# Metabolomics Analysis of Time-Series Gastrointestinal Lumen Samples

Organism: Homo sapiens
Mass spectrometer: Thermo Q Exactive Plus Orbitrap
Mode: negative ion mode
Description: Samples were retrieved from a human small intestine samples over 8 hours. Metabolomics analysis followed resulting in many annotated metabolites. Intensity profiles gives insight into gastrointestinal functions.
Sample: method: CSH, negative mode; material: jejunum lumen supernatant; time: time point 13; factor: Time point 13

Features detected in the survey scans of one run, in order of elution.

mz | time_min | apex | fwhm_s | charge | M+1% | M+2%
378.2746 | 4.31 | 2.3e5 | 7 | - | - | -
445.3522 | 4.31 | 2.2e5 | 5 | - | - | -
419.3186 | 4.31 | 2.1e5 | 5 | 1 | 24 | -
441.2792 | 4.31 | 1.8e5 | 4 | - | - | -
501.3781 | 4.31 | 1.7e5 | 2 | - | - | -
298.1290 | 4.31 | 1.6e5 | 7 | - | - | -
403.3054 | 4.31 | 1.5e5 | 6 | - | - | -
226.0896 | 4.31 | 1.3e5 | 3 | - | - | -
213.0224 | 4.31 | 1.3e5 | 7 | - | - | -
409.3098 | 4.31 | 1.2e5 | 2 | - | - | -
440.9479 | 4.31 | 1.0e5 | 3 | - | - | -
256.0820 | 4.31 | 9.1e4 | 6 | - | - | -
559.4007 | 4.31 | 3.2e5 | 3 | 1 | 37 | -
545.3852 | 4.31 | 3.2e5 | 2 | 1 | 40 | -
344.1343 | 4.31 | 1.5e5 | 3 | - | - | -
465.3252 | 4.31 | 1.4e5 | 3 | - | - | -
648.3688 | 4.31 | 1.2e5 | 5 | - | - | -
486.8984 | 4.31 | 1.1e5 | 8 | - | - | -
126.9996 | 4.32 | 7.9e5 | 8 | - | - | -
439.2820 | 4.32 | 4.6e5 | 9 | - | - | -
175.9516 | 4.32 | 9.8e4 | 4 | - | - | -
773.5314 | 4.33 | 2.0e5 | 3 | 1 | 30 | -
230.0479 | 4.33 | 1.4e5 | 3 | - | - | -
434.3371 | 4.33 | 1.0e5 | 4 | - | - | -
156.9418 | 4.34 | 2.5e5 | 47 | - | - | -
232.9781 | 4.34 | 2.4e5 | 29 | - | - | -
299.0050 | 4.34 | 1.6e5 | 5 | - | - | -
215.0809 | 4.34 | 9.1e4 | 8 | - | - | -
126.9996 | 4.35 | 8.0e5 | 10 | - | - | -
381.3725 | 4.35 | 5.2e5 | 3 | 1 | 26 | -
209.9333 | 4.35 | 1.2e5 | 7 | - | - | -
364.8879 | 4.35 | 1.1e5 | 2 | - | - | -
768.5532 | 4.36 | 4.4e5 | 3 | 1 | 44 | -
1038.6565 | 4.36 | 4.3e5 | 3 | 1 | 60 | -
747.5171 | 4.36 | 3.3e5 | 7 | 1 | 53 | -
212.0450 | 4.36 | 1.6e5 | 2 | - | - | -
135.0342 | 4.37 | 2.5e5 | 36 | - | - | -
215.0814 | 4.37 | 9.1e4 | 4 | - | - | -
137.0259 | 4.38 | 2.0e5 | 4 | - | - | -
414.8862 | 4.39 | 1.3e5 | 3 | - | - | -
240.9445 | 4.39 | 1.0e5 | 11 | - | - | -
212.1343 | 4.40 | 5.3e5 | 3 | - | - | -
171.1376 | 4.40 | 1.6e5 | 27 | - | - | -
445.3673 | 4.41 | 6.2e5 | 3 | 1 | 36 | -
481.3457 | 4.41 | 4.4e5 | 3 | 1 | 35 | 29
769.5461 | 4.41 | 4.0e5 | 3 | 1 | 43 | -
421.3287 | 4.41 | 3.3e5 | 3 | - | - | -
304.2096 | 4.41 | 1.2e5 | 4 | - | - | -
513.2903 | 4.41 | 9.2e4 | 3 | - | - | -
435.3134 | 4.42 | 3.3e5 | 3 | - | - | -
437.3091 | 4.42 | 1.7e5 | 3 | - | - | -
407.3129 | 4.42 | 1.0e5 | 3 | - | - | -
453.3124 | 4.43 | 5.1e5 | 3 | 1 | 26 | 28
477.3571 | 4.43 | 3.5e5 | 4 | 1 | 34 | -
463.3422 | 4.43 | 3.4e5 | 4 | 1 | 38 | -
212.0996 | 4.43 | 1.8e5 | 7 | - | - | -
211.0660 | 4.44 | 1.2e5 | 4 | - | - | -
173.9560 | 4.47 | 2.8e5 | 74 | - | - | -
414.8861 | 4.47 | 1.3e5 | 3 | - | - | -
835.5329 | 4.48 | 5.5e5 | 3 | 1 | 43 | -
370.8673 | 4.48 | 1.0e5 | 13 | - | - | -
336.9632 | 4.48 | 1.0e5 | 3 | - | - | -
753.5401 | 4.48 | 1.0e5 | 2 | - | - | -
264.0158 | 4.48 | 9.7e4 | 2 | - | - | -
234.9196 | 4.49 | 3.9e5 | 46 | - | - | -
484.3295 | 4.49 | 9.8e4 | 3 | - | - | -
877.6076 | 4.49 | 1.6e5 | 4 | - | - | -
795.5621 | 4.49 | 1.0e5 | 3 | - | - | -
297.9966 | 4.51 | 2.0e5 | 5 | - | - | -
212.0482 | 4.51 | 1.5e5 | 4 | - | - | -
126.9996 | 4.52 | 7.9e5 | 4 | - | - | -
772.5564 | 4.52 | 6.3e5 | 3 | 1 | 42 | -
712.5352 | 4.52 | 5.3e5 | 3 | 1 | 38 | 10
876.6033 | 4.52 | 3.0e5 | 4 | - | - | -
419.3185 | 4.52 | 1.6e5 | 6 | - | - | -
213.1325 | 4.52 | 1.5e5 | 2 | - | - | -
445.3526 | 4.52 | 1.4e5 | 4 | - | - | -
450.3135 | 4.52 | 1.3e5 | 2 | - | - | -
758.5411 | 4.52 | 1.2e5 | 2 | - | - | -
775.5304 | 4.52 | 9.9e4 | 2 | - | - | -
142.0187 | 4.52 | 3.7e5 | 51 | - | - | -
148.1116 | 4.52 | 1.4e5 | 8 | - | - | -
220.0190 | 4.52 | 1.4e5 | 9 | - | - | -
140.9997 | 4.54 | 7.3e5 | 11 | 1 | 6 | -
213.0190 | 4.54 | 1.6e5 | 4 | - | - | -
612.4745 | 4.55 | 8.9e4 | 2 | - | - | -
885.5483 | 4.56 | 3.4e5 | 4 | 1 | 71 | -
447.2169 | 4.56 | 1.2e5 | 2 | - | - | -
211.0660 | 4.56 | 1.0e5 | 3 | - | - | -
212.0133 | 4.57 | 7.7e5 | 4 | - | - | -
310.9011 | 4.57 | 2.1e5 | 41 | - | - | -
507.3729 | 4.57 | 1.5e5 | 4 | - | - | -
116.9709 | 4.57 | 1.5e5 | 12 | - | - | -
227.2006 | 4.57 | 8.9e4 | 12 | - | - | -
212.0201 | 4.58 | 8.9e5 | 3 | - | - | -
233.9230 | 4.58 | 1.9e5 | 45 | - | - | -
142.0395 | 4.58 | 1.1e5 | 2 | - | - | -
492.3605 | 4.58 | 2.0e5 | 5 | - | - | -
718.5378 | 4.58 | 1.6e5 | 3 | 1 | 61 | -
115.9191 | 4.58 | 9.8e4 | 2 | - | - | -
